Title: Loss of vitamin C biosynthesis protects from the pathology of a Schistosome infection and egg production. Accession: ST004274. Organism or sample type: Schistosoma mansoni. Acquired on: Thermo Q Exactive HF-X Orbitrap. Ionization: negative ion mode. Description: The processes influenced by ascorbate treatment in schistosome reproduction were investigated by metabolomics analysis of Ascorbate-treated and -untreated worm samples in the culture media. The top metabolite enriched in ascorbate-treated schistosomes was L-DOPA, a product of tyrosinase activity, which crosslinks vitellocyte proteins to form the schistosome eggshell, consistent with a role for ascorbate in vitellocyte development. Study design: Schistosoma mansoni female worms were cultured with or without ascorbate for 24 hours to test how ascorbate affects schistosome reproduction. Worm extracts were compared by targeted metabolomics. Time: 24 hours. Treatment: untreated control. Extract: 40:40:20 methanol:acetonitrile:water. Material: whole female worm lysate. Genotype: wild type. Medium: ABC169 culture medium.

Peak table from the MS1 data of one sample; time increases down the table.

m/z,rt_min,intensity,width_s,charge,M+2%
435.252,1.92,2.0e5,22,-,-
255.220,1.92,1.9e5,17,-,-
256.313,1.92,1.9e5,44,-,-
123.012,1.92,1.9e5,9,-,-
152.048,1.92,1.9e5,9,-,-
78.959,1.92,1.8e5,7,-,-
470.127,1.92,1.1e5,9,-,-
95.980,1.94,6.7e5,29,-,-
375.031,1.94,4.4e5,20,-,-
96.970,1.94,4.3e5,15,-,-
196.025,1.94,3.5e5,15,-,-
90.986,1.94,3.5e5,7,-,-
167.020,1.94,2.9e5,33,-,-
109.996,1.94,2.7e5,12,-,-
175.038,1.94,2.4e5,17,-,-
99.010,1.94,1.8e5,49,-,-
243.077,1.94,1.1e5,6,-,-
599.320,1.96,1.7e6,25,1,-
96.977,1.96,5.7e5,24,-,-
225.088,1.96,4.6e5,25,-,-
231.135,1.96,3.7e5,25,-,-
246.057,1.96,2.9e5,20,-,-
842.555,1.96,2.7e5,14,-,-
174.955,1.96,2.6e5,10,-,-
130.051,1.96,2.6e5,17,-,-
255.088,1.96,2.1e5,20,-,-
214.189,1.96,1.6e5,8,-,-
867.595,1.96,1.6e5,44,-,-
185.028,1.98,1.8e6,16,-,-
259.120,1.98,5.6e5,22,-,-
353.210,1.98,3.1e5,49,-,-
157.126,1.98,2.9e5,29,-,-
238.095,1.98,2.3e5,26,-,-
259.076,1.98,1.7e5,12,-,-
210.088,1.98,1.6e5,14,-,-
132.923,1.98,1.5e5,18,-,-
331.192,1.98,1.3e5,37,-,-
211.060,1.98,1.1e5,10,-,-
122.025,1.99,5.9e5,42,-,-
346.133,1.99,4.1e5,28,-,-
135.050,1.99,3.0e5,14,-,-
385.179,1.99,1.9e5,31,-,-
339.215,1.99,1.3e5,18,-,-
269.140,2.01,1.6e5,19,-,-
139.040,2.01,1.4e5,8,-,-
110.941,2.01,1.3e5,31,-,-
337.236,2.03,1.1e6,39,-,-
248.080,2.03,8.2e5,31,-,-
465.304,2.03,3.9e5,29,-,-
864.576,2.03,3.5e5,18,-,-
187.061,2.03,2.3e5,47,-,-
255.197,2.03,2.1e5,31,-,-
381.241,2.03,1.7e5,7,-,-
163.040,2.03,1.6e5,23,-,-
91.055,2.03,1.5e5,15,-,-
161.082,2.03,1.5e5,11,-,-
154.015,2.03,1.5e5,27,-,-
351.221,2.05,1.8e6,45,-,-
172.991,2.05,1.3e6,24,-,-
340.203,2.05,8.2e5,49,-,-
98.968,2.05,6.1e5,7,-,-
136.948,2.05,4.2e5,8,-,-
98.946,2.05,4.0e5,6,-,-
151.903,2.05,3.9e5,12,-,-
190.949,2.05,3.8e5,27,-,-
136.991,2.05,3.4e5,37,-,-
283.355,2.05,3.3e5,7,-,-
869.611,2.05,2.4e5,40,-,-
229.083,2.05,2.2e5,25,-,-
234.108,2.05,2.2e5,17,-,-
270.216,2.05,2.2e5,17,-,-
159.030,2.05,1.9e5,19,-,-
226.120,2.05,1.9e5,34,-,-
272.098,2.05,1.6e5,15,-,-
794.571,2.05,1.5e5,7,-,-
198.054,2.05,1.4e5,7,-,-
214.833,2.05,1.4e5,8,-,-
77.825,2.05,1.4e5,42,-,-
100.012,2.05,1.3e5,22,-,-
199.072,2.07,4.5e5,24,-,-
121.041,2.07,4.1e5,27,-,-
766.540,2.07,2.2e5,17,-,-
187.134,2.07,1.8e5,9,-,-
253.015,2.07,1.8e5,9,-,-
790.561,2.07,1.4e5,12,-,-
332.174,2.07,1.1e5,10,-,-
98.950,2.09,1.0e6,8,-,-
98.931,2.09,6.2e5,7,-,-
156.001,2.09,6.2e5,82,-,-
156.998,2.09,4.5e5,43,-,-
225.386,2.09,4.0e5,29,-,-
293.080,2.09,3.6e5,34,-,-
447.134,2.09,3.2e5,19,-,-
251.104,2.09,2.1e5,35,-,-
344.166,2.09,1.7e5,37,-,-
183.103,2.09,1.5e5,10,-,-
339.327,2.11,1.9e5,40,-,-
125.035,2.11,1.7e5,23,-,-
156.005,2.13,3.3e5,43,-,-
117.929,2.13,2.5e5,44,-,-
